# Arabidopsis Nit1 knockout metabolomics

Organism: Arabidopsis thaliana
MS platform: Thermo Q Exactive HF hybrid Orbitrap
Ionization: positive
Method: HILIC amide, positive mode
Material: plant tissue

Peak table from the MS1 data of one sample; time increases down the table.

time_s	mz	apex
488	142.048	1.1e6
488	330.140	9.6e5
488	70.065	7.1e5
488	214.102	5.9e5
488	84.045	2.0e6
488	280.085	1.0e6
489	162.095	9.4e5
489	232.058	7.4e5
489	329.135	7.3e5
489	187.108	2.2e6
489	248.032	1.9e6
489	210.096	1.5e6
489	177.087	1.1e6
489	306.049	5.8e5
489	173.092	4.6e6
489	74.097	3.5e6
489	147.076	3.4e6
489	118.086	3.3e6
489	203.114	2.7e6
489	116.071	2.4e6
489	146.165	2.2e6
489	286.092	2.0e6
489	175.119	1.8e6
489	564.199	1.6e6
489	219.098	1.6e6
489	156.113	9.3e5
489	293.085	8.7e5
489	230.082	8.4e5
489	162.076	8.2e5
489	193.082	7.2e5
489	164.092	7.1e5
489	246.056	6.9e5
489	258.111	6.8e5
489	335.095	6.0e5
489	282.603	5.6e5
489	227.101	5.6e5
489	243.075	5.4e5
490	132.048	1.3e6
490	229.032	6.6e5
491	184.072	4.2e6
491	244.095	2.3e6
491	233.113	2.0e6
491	259.148	5.7e5
492	134.081	2.1e6
492	131.129	2.0e6
492	365.106	1.0e6
492	247.129	7.6e5
492	165.087	7.3e5
493	90.055	1.7e6
493	233.186	5.6e5
493	74.097	3.6e6
493	161.092	1.1e6
493	102.128	1.1e6
493	502.262	7.9e5
494	518.119	8.1e5
494	294.038	7.3e5
494	64.019	1.8e6
494	278.064	1.6e6
494	64.020	1.1e6
495	163.133	2.3e6
495	214.078	1.0e6
495	214.080	9.2e5
495	77.039	7.2e5
495	73.029	5.5e5
496	331.150	8.9e5
496	388.135	1.8e6
496	124.087	1.1e6
496	157.097	1.0e6
496	170.165	9.1e5
496	158.081	6.0e5
497	115.087	9.1e5
497	214.101	7.1e5
498	254.114	2.4e6
498	251.106	1.2e6
498	256.102	7.3e5
498	312.131	6.8e5
498	125.071	6.2e5
498	176.092	6.2e5
498	143.082	6.1e5
499	69.034	2.9e6
499	400.145	7.2e5
499	198.097	4.7e6
499	527.159	3.4e6
499	259.082	3.1e6
499	184.074	3.0e6
499	462.182	2.6e6
499	307.103	2.5e6
499	99.044	2.5e6
499	347.095	2.2e6
499	90.036	2.1e6
499	522.203	1.8e6
499	300.129	1.7e6
499	109.029	1.6e6
499	509.148	1.5e6
499	90.055	1.5e6
499	90.037	1.2e6
499	168.066	1.2e6
499	263.088	9.9e5
499	115.039	9.9e5
499	363.069	9.8e5
